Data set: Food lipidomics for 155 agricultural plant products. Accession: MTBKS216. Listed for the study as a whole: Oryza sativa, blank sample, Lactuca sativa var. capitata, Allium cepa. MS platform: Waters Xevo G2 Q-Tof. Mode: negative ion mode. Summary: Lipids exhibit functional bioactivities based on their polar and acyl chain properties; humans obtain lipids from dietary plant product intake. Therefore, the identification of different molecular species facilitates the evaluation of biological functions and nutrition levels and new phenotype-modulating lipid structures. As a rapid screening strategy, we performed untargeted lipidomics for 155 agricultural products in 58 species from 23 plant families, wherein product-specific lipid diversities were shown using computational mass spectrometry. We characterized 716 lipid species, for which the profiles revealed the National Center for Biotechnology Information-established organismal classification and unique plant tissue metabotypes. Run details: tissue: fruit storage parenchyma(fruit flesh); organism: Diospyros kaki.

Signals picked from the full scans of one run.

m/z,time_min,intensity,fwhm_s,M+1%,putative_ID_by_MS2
719.489,3.73,2.5e3,4,-,
822.522,3.73,6.9e2,8,-,
710.477,3.74,5.8e3,4,52,
176.844,3.74,1.1e3,5,-,
777.546,3.76,1.3e3,3,-,
815.514,3.76,5.1e2,5,-,
859.539,3.76,2.9e3,4,56,
760.556,3.76,1.8e3,3,-,
805.507,3.76,4.8e2,3,-,
874.531,3.77,7.4e2,3,-,
180.840,3.77,7.0e2,14,-,
933.517,3.77,6.1e2,2,-,
101.933,3.77,4.9e2,2,-,
758.542,3.77,1.9e3,4,62,
712.533,3.77,1.5e3,3,68,
748.518,3.77,1.3e3,4,46,
819.528,3.78,8.2e3,4,56,
809.502,3.78,1.8e3,3,61,
775.528,3.78,1.7e3,3,52,
745.503,3.78,1.6e3,4,46,
822.534,3.78,1.1e3,4,-,
714.545,3.78,7.7e2,3,-,
836.516,3.79,2.0e3,4,-,
748.507,3.79,1.1e3,5,-,
960.608,3.80,4.8e2,3,-,
837.516,3.81,9.7e2,5,-,
933.502,3.81,6.0e2,2,-,
824.544,3.82,1.7e3,4,68,
736.491,3.82,5.8e3,3,53,PE 36:5; C41H72NO8P [M-H]-
774.530,3.82,9.5e2,6,-,
695.469,3.82,5.6e2,6,-,
698.481,3.82,5.0e2,3,21,
736.495,3.82,6.9e3,3,45,PE 36:5; C41H72NO8P [M-H]-
843.515,3.82,5.2e2,3,-,
686.477,3.83,1.2e3,4,49,
683.467,3.84,1.5e3,4,40,
100.934,3.85,1.6e3,24,-,
158.975,3.85,1.1e3,13,-,
976.593,3.85,2.5e3,2,-,
949.565,3.85,1.6e3,3,78,
977.583,3.85,7.7e2,7,-,
959.597,3.86,8.9e3,4,60,
752.535,3.87,1.0e3,6,-,
760.558,3.88,8.4e3,4,38,
777.549,3.88,4.7e3,4,42,
795.528,3.88,2.6e3,5,52,
1551.093,3.88,8.0e2,7,-,
714.553,3.90,4.2e3,4,52,
750.527,3.90,3.1e3,4,-,
874.535,3.90,2.7e3,5,62,
752.521,3.90,1.4e3,5,-,
985.613,3.92,1.2e4,5,60,
835.535,3.92,1.2e4,5,46,PI 34:1; C43H81O13P [M-H]-
1002.594,3.92,1.2e3,6,80,
940.612,3.92,8.6e2,4,-,
845.546,3.93,1.8e3,5,52,
975.591,3.93,1.3e3,6,-,
977.592,3.93,9.2e2,7,46,
109.040,3.93,5.6e2,15,-,
659.456,3.95,6.4e2,5,-,
935.600,3.96,8.8e3,3,-,
861.554,3.96,8.6e3,5,53,PI 36:2; C45H83O13P [M-H]-
109.037,3.96,4.9e2,8,-,
817.539,3.96,4.8e2,6,-,
802.555,3.98,1.1e3,8,-,
712.496,4.00,2.0e4,5,45,PE 34:3; C39H72NO8P [M-H]-
800.548,4.00,8.1e3,10,-,PC 34:3; C42H78NO8P [M+HCOO]-
961.615,4.01,5.9e3,5,50,
978.606,4.01,7.6e2,7,-,
685.484,4.01,7.6e2,7,-,
951.588,4.01,5.3e2,5,-,
747.521,4.03,2.7e3,5,37,
738.511,4.05,1.7e4,5,46,PE 36:4; C41H74NO8P [M-H]-
1478.038,4.05,4.9e2,4,-,
826.564,4.06,1.0e4,8,55,
766.527,4.06,7.9e2,7,-,
849.555,4.07,5.4e2,6,-,
776.548,4.10,6.8e3,8,40,
1470.064,4.10,5.1e2,4,51,
688.495,4.11,1.5e4,5,42,
987.634,4.13,1.4e3,7,-,
1473.072,4.15,5.1e2,6,-,
802.565,4.16,7.5e3,9,55,PC 34:2; C42H80NO8P [M+HCOO]-
714.510,4.18,1.1e4,7,42,PE 34:2; C39H74NO8P [M-H]-
820.546,4.18,5.1e2,7,-,
937.536,4.21,1.2e3,4,34,
823.559,4.22,1.2e4,4,60,
840.550,4.22,3.3e3,3,48,
813.529,4.22,2.5e3,4,72,
862.579,4.22,5.2e2,6,-,
863.571,4.25,5.0e2,3,-,
742.529,4.26,1.1e3,4,-,
687.498,4.26,6.8e2,7,-,
819.543,4.27,6.2e2,9,-,
740.525,4.28,6.8e3,4,53,PE 36:3; C41H76NO8P [M-H]-
702.509,4.28,7.2e2,5,-,
703.522,4.28,5.1e2,2,-,
828.579,4.29,3.3e3,7,56,
963.628,4.29,8.1e3,4,54,
812.545,4.30,6.6e2,7,-,
917.622,4.31,1.3e3,3,48,
980.617,4.32,2.7e3,5,61,
953.601,4.32,2.1e3,4,88,
176.844,4.32,9.3e2,8,-,
1077.598,4.32,8.9e2,6,56,
813.559,4.32,6.2e2,4,-,
1002.640,4.32,5.5e2,3,-,
818.549,4.32,7.6e2,3,-,
1015.597,4.32,5.6e2,4,-,
792.536,4.33,7.3e2,3,-,
109.040,4.33,6.1e2,6,-,
956.601,4.33,4.9e2,4,-,
799.559,4.34,3.9e3,5,60,
816.555,4.34,2.0e3,4,-,
790.545,4.34,9.6e2,6,-,
1003.660,4.34,5.3e2,5,-,
1103.620,4.34,1.3e3,5,-,
789.531,4.34,1.2e3,3,-,
913.533,4.34,6.9e2,3,-,
713.504,4.35,5.1e2,4,-,
989.643,4.36,7.3e3,5,63,
1006.632,4.36,2.2e3,5,64,
979.612,4.36,2.0e3,5,-,
817.561,4.36,9.9e2,5,-,
943.637,4.36,9.6e2,3,61,
1032.651,4.36,5.0e2,3,-,
1041.634,4.37,5.2e2,4,-,
1041.609,4.38,5.6e2,4,-,
849.607,4.38,5.2e2,4,-,
786.614,4.39,5.6e2,3,-,
822.587,4.40,6.1e2,2,-,
180.838,4.40,5.8e2,3,-,
803.556,4.40,5.4e2,3,-,
832.615,4.42,6.6e2,3,-,
845.592,4.42,5.9e2,1,-,
826.561,4.42,8.1e2,7,-,
109.039,4.42,5.9e2,6,-,
826.569,4.46,8.1e2,16,-,
814.487,4.46,5.9e2,3,-,
716.524,4.47,1.4e4,6,47,PE 34:1; C39H76NO8P [M-H]-
825.580,4.47,7.2e2,4,-,
816.452,4.47,5.8e2,5,68,
804.576,4.49,6.6e3,8,44,
742.538,4.53,1.2e4,6,42,
180.840,4.53,7.2e2,12,-,
1502.100,4.53,5.4e2,4,-,
806.575,4.56,7.0e2,6,-,
822.566,4.56,6.0e2,8,37,
830.592,4.57,7.6e3,11,58,PC 36:2; C44H84NO8P [M+HCOO]-
847.580,4.57,8.5e2,6,-,
846.633,4.59,1.2e3,5,-,
827.562,4.59,5.2e2,4,-,
836.600,4.60,5.6e2,5,-,
960.613,4.60,5.2e2,3,-,
848.585,4.62,6.6e2,8,-,
821.567,4.63,7.6e2,12,-,
180.844,4.63,6.9e2,5,-,
802.559,4.64,8.2e2,2,-,
195.813,4.64,5.0e2,1,-,
822.566,4.65,5.2e2,1,-,
820.574,4.66,7.7e2,3,-,
832.610,4.66,7.9e2,1,-,
742.543,4.67,6.5e2,2,-,
176.844,4.68,1.4e3,11,-,
200.860,4.68,5.2e2,2,-,
581.525,4.69,3.9e3,3,44,
598.519,4.69,1.5e3,4,-,
802.569,4.69,6.7e2,3,-,
841.577,4.70,1.0e3,2,36,
599.522,4.70,7.2e2,1,-,
832.602,4.71,9.0e2,2,-,
819.565,4.72,5.4e2,4,-,
844.580,4.73,1.5e3,3,48,
827.588,4.74,3.7e3,4,49,
840.576,4.74,2.3e3,7,-,
818.574,4.75,9.2e2,3,-,
581.533,4.75,4.8e2,1,-,
841.584,4.77,1.5e3,4,-,
671.464,4.77,5.7e2,1,-,
695.464,4.78,5.8e2,4,-,
768.558,4.80,1.0e3,5,38,
994.500,4.81,5.1e2,4,-,
860.647,4.81,7.1e3,4,53,C47H90NO12-
974.625,4.81,3.1e3,4,45,
912.611,4.81,1.1e3,4,49,
928.644,4.81,5.3e2,3,-,
814.641,4.82,4.3e3,4,48,
877.638,4.82,4.0e3,6,55,
850.618,4.82,3.8e3,5,54,
878.638,4.82,2.2e3,4,-,
794.569,4.82,5.3e2,6,-,
928.635,4.84,6.3e2,3,-,
852.615,4.85,1.8e3,5,-,
899.655,4.85,7.3e2,2,-,
879.638,4.85,7.1e2,4,-,
195.812,4.86,5.3e2,2,-,
695.474,4.87,4.8e2,2,-,
180.840,4.88,8.8e2,11,-,
133.012,4.91,4.8e2,2,-,
669.453,4.95,5.3e2,5,-,
